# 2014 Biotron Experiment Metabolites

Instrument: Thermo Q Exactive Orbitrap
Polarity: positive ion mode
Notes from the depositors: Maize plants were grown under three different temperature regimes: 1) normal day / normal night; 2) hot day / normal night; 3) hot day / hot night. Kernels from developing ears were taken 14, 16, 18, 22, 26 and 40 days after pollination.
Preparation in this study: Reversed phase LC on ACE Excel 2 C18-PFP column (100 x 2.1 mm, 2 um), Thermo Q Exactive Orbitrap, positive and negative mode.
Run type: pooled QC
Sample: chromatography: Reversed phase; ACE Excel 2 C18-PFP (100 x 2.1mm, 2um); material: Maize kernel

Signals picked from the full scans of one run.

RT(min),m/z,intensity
2.64,102.5361,5.8e4
2.65,126.0552,1.1e5
2.68,138.0553,5.5e4
2.68,145.1224,5.3e4
2.71,120.0240,2.3e5
2.73,126.0552,1.1e5
2.75,81.5213,1.4e5
2.75,138.0552,5.0e4
2.75,142.9622,7.7e4
2.75,108.5370,4.8e4
2.76,137.0598,4.2e4
2.78,126.0551,9.7e4
2.82,154.9933,1.6e5
2.83,81.5212,2.2e5
2.83,104.5238,2.0e5
2.83,111.0398,1.4e5
2.83,102.5361,5.4e4
2.83,126.0552,9.9e4
2.83,114.0303,8.1e4
2.88,154.9934,1.5e5
2.88,137.0597,4.4e4
2.90,126.0552,9.9e4
2.90,141.0185,4.5e4
2.92,158.9724,8.4e4
2.94,91.0282,1.8e5
2.94,81.5212,1.5e5
2.94,79.5203,8.8e4
3.03,81.5212,1.4e5
3.04,138.0553,4.9e4
3.04,139.0501,4.4e4
3.09,139.0503,5.2e4
3.11,81.5212,1.3e5
3.17,147.9896,6.8e4
3.17,142.9593,5.9e4
3.17,126.0552,1.0e5
3.18,154.9934,1.7e5
3.22,126.0551,1.0e5
3.25,138.0553,4.9e4
3.25,210.9506,6.4e4
3.26,91.0281,1.7e5
3.28,126.0552,1.0e5
3.29,230.9568,6.3e4
3.30,138.0553,4.6e4
3.30,104.5239,1.5e5
3.33,194.9914,4.9e4
3.33,108.5370,4.3e4
3.33,126.9508,4.2e4
3.35,138.0553,4.5e4
3.36,114.0303,7.7e4
3.37,126.0552,9.7e4
3.38,81.5212,1.4e5
3.38,70.0133,2.4e5
3.38,104.5239,2.0e5
3.38,91.0282,1.8e5
3.38,102.5361,5.3e4
3.41,126.0552,9.8e4
3.43,100.0334,1.1e5
3.44,81.5212,1.3e5
3.47,81.5212,1.3e5
3.51,174.9852,8.3e4
3.55,126.0552,9.4e4
3.56,138.0553,4.3e4
3.59,138.0551,4.3e4
3.62,126.0552,9.0e4
3.70,96.0451,6.5e4
3.72,91.0281,1.4e5
3.75,81.5213,1.3e5
3.75,104.5239,1.3e5
3.76,145.0003,1.0e5
3.76,138.0553,5.3e4
3.79,196.9328,1.0e5
3.80,141.0719,1.2e5
3.80,149.9406,6.1e4
3.82,138.0553,4.6e4
3.83,187.9643,1.8e5
3.83,126.0552,8.8e4
3.88,154.9934,1.8e5
3.88,81.5213,1.1e5
3.88,102.5189,4.4e4
3.91,81.5212,1.1e5
3.93,126.0552,9.5e4
3.97,91.0282,1.6e5
3.97,81.5213,1.4e5
4.00,126.0552,1.0e5
4.03,138.0553,4.4e4
4.06,212.9464,7.0e4
4.06,157.9742,2.0e5
4.06,136.9727,4.7e4
4.19,126.0551,9.3e4
4.19,96.0450,5.5e4
4.21,145.9545,6.6e4
4.23,140.9960,9.0e4
4.23,81.5212,9.8e4
4.23,126.9901,9.5e4
4.23,100.9322,5.3e4
4.24,97.0083,1.9e5
4.24,126.0552,8.4e4
4.24,158.9643,5.9e4
4.26,90.9484,7.2e4
4.26,108.9589,5.0e4
